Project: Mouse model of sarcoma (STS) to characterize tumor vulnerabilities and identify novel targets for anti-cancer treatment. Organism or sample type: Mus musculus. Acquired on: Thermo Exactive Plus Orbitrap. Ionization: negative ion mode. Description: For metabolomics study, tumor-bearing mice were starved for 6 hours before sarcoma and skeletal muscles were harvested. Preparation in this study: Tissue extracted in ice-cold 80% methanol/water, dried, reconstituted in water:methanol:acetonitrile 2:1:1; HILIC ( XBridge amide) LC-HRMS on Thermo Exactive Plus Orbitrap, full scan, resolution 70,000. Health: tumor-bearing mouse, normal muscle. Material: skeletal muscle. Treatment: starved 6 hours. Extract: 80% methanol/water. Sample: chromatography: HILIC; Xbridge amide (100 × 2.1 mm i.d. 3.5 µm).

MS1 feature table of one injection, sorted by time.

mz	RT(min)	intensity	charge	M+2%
349.077	5.44	4.1e4	1	-
267.062	5.44	2.9e4	-	-
535.154	5.44	1.6e4	-	-
129.019	5.48	6.8e4	-	-
165.077	5.48	3.8e4	-	-
714.511	5.48	2.2e4	1	-
303.050	5.48	1.9e4	-	-
267.054	5.48	1.2e4	-	-
150.042	5.51	3.1e5	-	-
159.103	5.53	1.4e4	-	-
151.045	5.58	1.8e4	-	-
221.093	5.58	1.6e4	-	-
139.026	5.58	1.5e4	-	-
116.035	5.58	1.5e4	-	-
742.536	5.58	1.4e4	1	-
803.568	5.58	1.3e4	-	-
182.032	5.60	7.7e4	1	-
90.734	5.60	7.1e4	-	-
90.845	5.60	2.6e4	-	-
133.016	5.60	2.5e4	-	-
93.046	5.63	2.9e5	1	-
101.061	5.65	9.4e4	-	-
789.617	5.65	5.4e4	1	-
144.103	5.65	2.3e4	-	-
170.057	5.65	1.1e4	-	-
876.618	5.65	8.5e3	1	-
696.302	5.65	7.9e3	-	-
266.090	5.67	2.9e5	1	1
802.565	5.67	2.4e4	-	-
741.530	5.67	1.2e4	-	-
878.596	5.67	8.6e3	-	-
130.051	5.70	1.1e4	-	-
89.027	5.70	9.3e3	-	-
722.516	5.80	7.9e4	1	-
155.002	5.80	7.8e4	-	-
90.734	5.80	5.4e4	-	-
211.001	5.80	2.5e4	-	-
740.526	5.80	2.4e4	-	-
150.056	5.80	1.8e4	-	-
256.094	5.80	1.6e4	-	-
93.624	5.80	1.4e4	-	-
389.310	5.80	1.4e4	-	-
819.560	5.80	1.3e4	1	-
778.565	5.80	1.1e4	-	-
328.046	5.80	1.1e4	-	-
828.576	5.80	1.0e4	1	-
748.534	5.82	7.5e4	1	16
824.585	5.82	2.7e4	1	-
850.602	5.82	2.3e4	1	-
147.066	5.84	2.5e4	-	-
173.072	5.87	2.5e4	-	-
156.103	5.92	1.5e4	-	-
99.020	5.92	8.5e3	-	-
309.113	5.94	1.5e4	-	-
245.064	5.94	1.3e4	-	-
775.551	5.94	8.3e3	-	-
223.028	6.02	2.9e4	-	-
129.019	6.04	6.4e4	-	-
209.067	6.04	5.9e4	1	-
199.038	6.04	4.7e4	1	33
854.594	6.04	2.4e4	1	23
236.079	6.04	1.0e4	-	-
852.618	6.07	5.9e4	1	-
826.600	6.07	4.8e4	1	-
724.531	6.07	2.1e4	-	-
698.517	6.07	1.9e4	1	-
801.589	6.09	1.1e4	-	-
129.019	6.22	6.2e4	-	-
800.586	6.22	1.8e4	-	-
273.157	6.22	1.4e4	-	-
776.587	6.22	1.4e4	1	-
725.535	6.22	1.1e4	-	-
302.100	6.24	3.1e4	-	-
244.083	6.24	1.8e4	-	-
242.066	6.24	7.8e3	-	-
176.984	6.27	2.0e4	-	-
173.082	6.29	1.1e4	-	-
125.900	6.29	8.1e3	-	-
152.047	6.32	1.1e4	-	-
127.040	6.34	1.5e4	-	-
109.041	6.37	8.2e4	-	-
114.936	6.37	7.2e4	-	-
110.036	6.37	5.6e4	-	-
278.055	6.37	1.4e4	-	-
116.973	6.37	8.5e3	-	-
121.029	6.39	5.9e4	-	-
217.083	6.39	3.0e4	-	-
91.030	6.39	8.9e3	-	-
146.046	6.41	1.2e5	1	-
155.002	6.44	8.4e4	-	-
340.059	6.44	9.3e3	-	-
407.158	6.46	1.5e4	-	-
99.056	6.46	1.1e4	-	-
75.009	6.48	4.1e4	-	-
182.049	6.48	3.0e4	-	-
205.089	6.48	1.7e4	-	-
114.936	6.51	8.5e4	-	-
74.025	6.51	1.4e4	-	-
116.035	6.51	1.3e4	-	-
125.036	6.51	1.2e4	-	-
183.103	6.51	1.1e4	-	-
115.051	6.51	1.1e4	-	-
117.014	6.53	1.1e4	-	-
286.089	6.53	8.2e3	-	-
116.051	6.55	9.4e4	-	-
88.040	6.55	3.8e4	-	-
128.030	6.55	1.1e4	-	-
90.958	6.55	8.0e3	-	-
143.046	6.57	8.5e4	-	-
225.065	6.57	2.7e4	-	-
204.080	6.57	2.5e4	-	-
261.041	6.57	9.7e3	-	-
282.042	6.57	8.9e3	-	-
85.004	6.57	8.9e3	-	-
105.019	6.59	9.6e4	-	-
72.009	6.59	2.6e4	-	-
164.049	6.62	1.9e4	-	-
130.081	6.64	7.7e4	-	-
142.066	6.64	3.4e4	-	-
205.090	6.64	2.2e4	-	-
203.091	6.64	2.1e4	-	-
170.057	6.64	1.7e4	-	-
150.002	6.64	1.5e4	-	-
716.526	6.64	1.3e4	-	-
169.087	6.64	1.2e4	-	-
200.068	6.64	1.1e4	-	-
762.512	6.64	8.6e3	-	-
215.005	6.64	7.8e3	-	-
153.031	6.66	3.3e5	1	-
790.542	6.66	2.6e5	1	12
792.581	6.66	2.4e5	1	14
246.075	6.66	2.2e5	1	-
868.613	6.66	1.4e5	1	13
227.202	6.66	1.1e5	1	-
233.078	6.66	9.2e4	1	-
269.055	6.66	8.3e4	1	36
802.601	6.66	7.8e4	1	-
135.031	6.66	7.6e4	-	-
841.585	6.66	6.9e4	-	-
165.069	6.66	6.9e4	-	-
144.046	6.66	6.8e4	-	-
830.594	6.66	6.0e4	1	12
265.075	6.66	5.6e4	-	-
119.050	6.66	4.9e4	-	-
362.121	6.66	4.9e4	-	-
804.579	6.66	4.7e4	1	-
285.086	6.66	4.4e4	-	-
416.022	6.66	4.2e4	-	-
204.064	6.66	4.2e4	-	-
190.051	6.66	4.0e4	-	-
320.063	6.66	4.0e4	-	-
828.616	6.66	3.6e4	1	-
761.586	6.66	3.4e4	-	-
302.052	6.66	3.4e4	-	-
146.061	6.66	2.9e4	-	-
351.133	6.66	2.8e4	-	-
306.084	6.66	2.8e4	-	-
315.096	6.66	2.8e4	-	-
327.182	6.66	2.7e4	-	-
150.017	6.66	2.6e4	-	-
301.052	6.66	2.6e4	-	-
210.038	6.66	2.5e4	-	-
191.108	6.66	2.4e4	-	-
296.074	6.66	2.3e4	-	-
325.066	6.66	2.1e4	-	-
132.048	6.66	2.1e4	-	-
845.616	6.66	2.0e4	-	-
130.076	6.66	1.9e4	-	-
159.093	6.66	1.9e4	-	-
293.176	6.66	1.9e4	-	-
185.994	6.66	1.7e4	-	-
281.113	6.66	1.7e4	-	-
232.059	6.66	1.7e4	-	-
279.060	6.66	1.7e4	-	-
774.548	6.66	1.7e4	-	-
309.171	6.66	1.6e4	-	-
394.087	6.66	1.5e4	-	-
206.155	6.66	1.5e4	-	-
430.123	6.66	1.5e4	-	-
749.536	6.66	1.5e4	-	-
269.249	6.66	1.4e4	-	-
213.013	6.66	1.4e4	-	-
775.551	6.66	1.4e4	-	-
260.060	6.66	1.3e4	-	-
213.186	6.66	1.2e4	-	-
390.144	6.66	1.2e4	-	-
744.555	6.66	1.2e4	-	-
269.212	6.66	1.1e4	-	-
185.082	6.66	9.6e3	-	-
354.107	6.66	9.5e3	-	-
396.139	6.66	9.3e3	-	-
878.633	6.66	9.2e3	-	-
262.049	6.66	8.7e3	-	-
112.052	6.68	2.7e5	-	-
892.612	6.68	1.7e5	1	23
143.108	6.68	7.7e4	-	-
199.170	6.68	5.9e4	1	-
256.236	6.68	5.3e4	-	-
185.112	6.68	4.5e4	-	-
766.544	6.68	3.2e4	1	-
